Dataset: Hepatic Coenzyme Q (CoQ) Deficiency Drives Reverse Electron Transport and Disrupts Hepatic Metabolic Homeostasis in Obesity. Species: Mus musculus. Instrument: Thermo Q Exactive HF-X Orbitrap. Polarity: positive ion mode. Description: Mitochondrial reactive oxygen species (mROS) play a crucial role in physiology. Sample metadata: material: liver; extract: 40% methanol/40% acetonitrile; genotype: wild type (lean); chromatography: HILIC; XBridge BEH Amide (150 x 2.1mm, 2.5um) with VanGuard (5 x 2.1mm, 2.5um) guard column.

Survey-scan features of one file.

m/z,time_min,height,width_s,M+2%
346.041,9.37,9.6e4,5,-
112.051,9.37,6.1e4,7,-
334.137,9.37,2.5e4,34,-
359.026,9.37,2.3e4,7,-
284.053,9.39,5.5e4,7,-
426.992,9.39,3.1e4,8,-
409.154,9.41,8.6e4,10,-
156.042,9.41,6.5e4,6,-
112.087,9.41,2.7e4,50,-
295.150,9.41,2.6e4,6,-
177.958,9.43,8.9e4,19,-
218.984,9.43,8.3e4,19,-
84.045,9.43,4.9e4,11,-
217.950,9.43,2.7e4,17,-
322.874,9.43,2.4e4,11,-
522.203,9.43,2.1e4,10,-
190.108,9.43,1.8e4,14,-
262.907,9.46,1.3e5,10,-
240.925,9.46,4.4e4,10,-
195.968,9.46,4.0e4,24,-
382.866,9.46,3.6e4,10,-
300.892,9.46,3.5e4,11,-
275.935,9.46,3.5e4,11,-
256.890,9.46,2.8e4,10,-
380.858,9.46,2.8e4,9,-
124.938,9.46,2.3e4,27,-
376.849,9.46,2.3e4,9,-
324.928,9.46,2.1e4,10,-
274.901,9.46,1.6e4,11,-
244.896,9.46,1.5e4,9,-
156.077,9.49,2.1e5,27,5
164.930,9.49,1.9e5,29,-
110.072,9.49,5.3e4,17,-
237.979,9.49,4.3e4,15,-
218.934,9.49,4.2e4,21,-
284.889,9.49,3.9e4,11,-
220.926,9.49,3.8e4,32,-
354.867,9.49,2.2e4,9,-
306.871,9.49,1.8e4,9,-
109.029,9.51,1.1e5,7,-
278.106,9.51,2.0e4,74,-
147.931,9.51,1.9e4,41,-
236.945,9.51,1.5e4,22,-
278.938,9.51,1.5e4,24,-
243.027,9.53,1.1e5,8,-
283.019,9.53,9.2e4,7,-
358.122,9.53,4.6e4,8,-
305.001,9.53,2.9e4,7,-
176.924,9.53,2.2e4,13,-
157.084,9.53,2.0e4,38,-
336.140,9.53,1.8e4,7,-
261.037,9.55,4.4e4,7,-
299.121,9.55,4.4e4,5,-
145.050,9.55,3.9e4,7,-
346.041,9.58,1.3e5,5,-
120.967,9.58,5.7e4,9,-
207.973,9.58,4.7e4,9,-
305.949,9.58,4.0e4,8,-
221.000,9.58,3.9e4,8,-
283.967,9.58,3.6e4,8,-
283.045,9.58,3.0e4,7,-
327.009,9.58,2.8e4,11,-
617.052,9.58,2.6e4,9,-
185.991,9.60,1.2e5,8,-
272.172,9.60,5.9e4,14,-
631.150,9.64,8.4e4,5,-
192.051,9.64,3.3e4,7,-
112.076,9.64,1.9e4,11,-
216.040,9.67,1.1e5,8,-
96.081,9.67,5.8e4,11,-
272.035,9.69,3.0e4,7,-
527.988,9.69,1.7e4,6,-
221.090,9.69,1.7e4,27,-
408.029,9.72,9.7e4,9,-
365.063,9.72,4.5e4,6,-
335.064,9.72,4.5e4,7,-
506.007,9.72,3.1e4,6,-
430.011,9.72,2.9e4,7,-
443.039,9.72,1.7e4,6,-
246.156,9.72,1.6e4,31,-
205.086,9.74,1.9e5,225,-
140.995,9.74,8.1e4,7,-
335.011,9.74,7.0e4,7,-
291.048,9.74,6.0e4,6,-
229.051,9.74,5.3e4,70,-
139.039,9.74,4.9e4,7,-
255.027,9.74,4.8e4,4,-
191.011,9.74,3.2e4,6,-
163.112,9.74,1.6e4,52,-
243.027,9.76,1.5e5,8,-
229.590,9.76,4.7e4,9,-
436.143,9.76,2.7e4,10,-
285.119,9.76,2.0e4,7,-
261.037,9.79,1.2e5,8,-
283.019,9.79,9.2e4,8,-
251.070,9.79,5.4e4,7,-
186.912,9.79,4.9e4,31,-
305.001,9.79,3.4e4,10,-
240.916,9.79,3.3e4,29,-
240.079,9.79,2.2e4,10,-
